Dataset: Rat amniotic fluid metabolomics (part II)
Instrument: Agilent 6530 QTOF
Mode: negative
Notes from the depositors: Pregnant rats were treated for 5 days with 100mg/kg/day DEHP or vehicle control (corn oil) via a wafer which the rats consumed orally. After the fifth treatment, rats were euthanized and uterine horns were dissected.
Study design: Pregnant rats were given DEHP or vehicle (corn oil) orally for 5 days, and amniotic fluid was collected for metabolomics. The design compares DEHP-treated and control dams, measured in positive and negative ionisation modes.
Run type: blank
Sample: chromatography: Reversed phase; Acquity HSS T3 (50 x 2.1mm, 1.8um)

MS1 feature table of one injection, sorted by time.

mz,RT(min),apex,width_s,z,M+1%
584.284,20.75,3.1e3,6,1,38
646.252,20.75,2.6e3,5,1,44
479.304,20.75,2.2e3,6,-,-
449.497,20.75,2.0e3,5,-,-
574.253,20.75,1.7e3,5,-,-
285.207,20.75,3.3e3,5,1,25
315.253,20.76,5.8e3,4,1,22
367.193,20.77,5.1e3,5,1,28
219.847,20.77,1.7e3,55,-,-
132.943,20.79,1.7e3,49,-,-
309.206,20.80,2.1e3,6,1,24
611.379,20.80,3.6e3,5,1,41
207.836,20.80,2.0e3,95,-,-
620.339,20.83,1.6e3,6,-,-
445.295,20.84,3.6e3,5,1,30
134.864,20.84,2.2e3,9,-,-
597.363,20.84,1.9e3,5,1,41
164.927,20.85,5.2e3,345,-,-
431.317,20.85,6.6e3,5,1,37
341.267,20.85,1.8e3,5,-,-
606.340,20.87,2.4e3,5,-,-
607.345,20.87,1.8e3,5,1,33
297.203,20.87,1.5e3,4,-,-
232.915,20.90,2.0e3,72,-,-
378.918,20.92,1.6e3,71,-,-
310.930,20.96,2.6e3,72,-,-
519.317,20.97,3.1e3,5,1,34
293.212,21.00,6.6e3,5,1,26
473.277,21.01,4.3e3,6,1,33
377.239,21.01,3.7e3,3,-,-
483.298,21.01,2.1e3,12,1,36
415.269,21.03,1.7e3,5,1,28
413.289,21.04,3.0e3,5,1,34
279.233,21.04,2.9e3,4,-,-
468.332,21.04,2.3e3,4,-,-
345.241,21.04,1.9e3,5,1,36
197.155,21.05,1.9e3,4,-,-
536.321,21.05,2.2e3,4,1,36
315.253,21.06,3.0e3,5,1,24
201.889,21.06,1.7e3,109,-,-
611.380,21.07,1.6e3,4,-,-
295.228,21.08,7.1e3,4,1,24
505.337,21.08,1.6e3,3,1,40
175.959,21.08,1.5e3,86,-,-
304.913,21.10,2.9e3,67,-,-
625.360,21.10,2.1e3,10,-,-
297.205,21.11,3.9e3,11,1,21
331.189,21.12,3.6e3,4,1,22
317.212,21.13,4.8e3,4,1,29
269.212,21.14,6.1e3,8,1,18
311.218,21.14,1.7e3,7,-,-
405.239,21.15,1.6e3,3,-,-
134.864,21.15,2.2e3,12,-,-
473.299,21.15,1.6e3,9,1,37
290.912,21.17,1.7e3,4,-,-
334.902,21.18,8.8e3,4,1,14
332.905,21.18,6.3e3,5,1,21
313.238,21.18,1.8e3,5,1,21
574.327,21.19,1.6e3,5,-,-
584.357,21.20,7.6e3,5,1,38
351.230,21.20,3.7e3,4,1,20
383.244,21.20,3.7e3,5,-,-
377.251,21.20,3.5e3,11,-,-
307.188,21.20,2.1e3,4,1,27
333.207,21.20,4.5e3,6,1,27
317.212,21.25,7.5e3,5,1,27
389.269,21.25,7.0e3,4,1,32
248.962,21.25,1.8e3,80,-,-
607.349,21.25,1.5e3,5,-,-
513.272,21.26,4.2e3,16,-,-
405.237,21.27,2.6e3,4,-,-
395.201,21.27,2.3e3,4,1,31
351.251,21.27,2.1e3,4,1,24
495.291,21.30,1.9e3,8,-,-
197.154,21.30,5.9e3,4,1,13
134.892,21.30,4.4e3,50,-,-
493.316,21.30,1.8e3,7,-,-
431.316,21.30,1.7e3,4,1,46
502.271,21.32,7.3e3,4,1,35
580.288,21.32,4.6e3,4,1,30
536.299,21.32,3.0e3,4,1,38
255.232,21.32,1.7e3,5,-,-
132.941,21.33,2.0e3,24,-,-
255.631,21.35,2.1e3,44,-,-
557.334,21.35,1.6e3,13,-,-
337.236,21.35,2.3e3,3,1,31
267.196,21.36,8.5e3,4,1,18
269.212,21.36,3.7e3,5,-,-
339.216,21.36,2.8e3,4,1,22
669.278,21.36,2.5e3,8,1,41
485.311,21.36,1.7e3,28,-,-
455.248,21.37,7.1e3,19,-,-
658.360,21.37,4.5e3,4,1,48
257.212,21.37,1.6e3,19,-,-
556.331,21.38,3.0e3,17,-,-
533.330,21.38,1.5e3,5,-,-
315.163,21.39,4.2e3,5,1,23
611.380,21.39,2.4e3,11,1,48
266.153,21.39,2.2e3,23,-,-
445.263,21.40,2.7e3,6,-,-
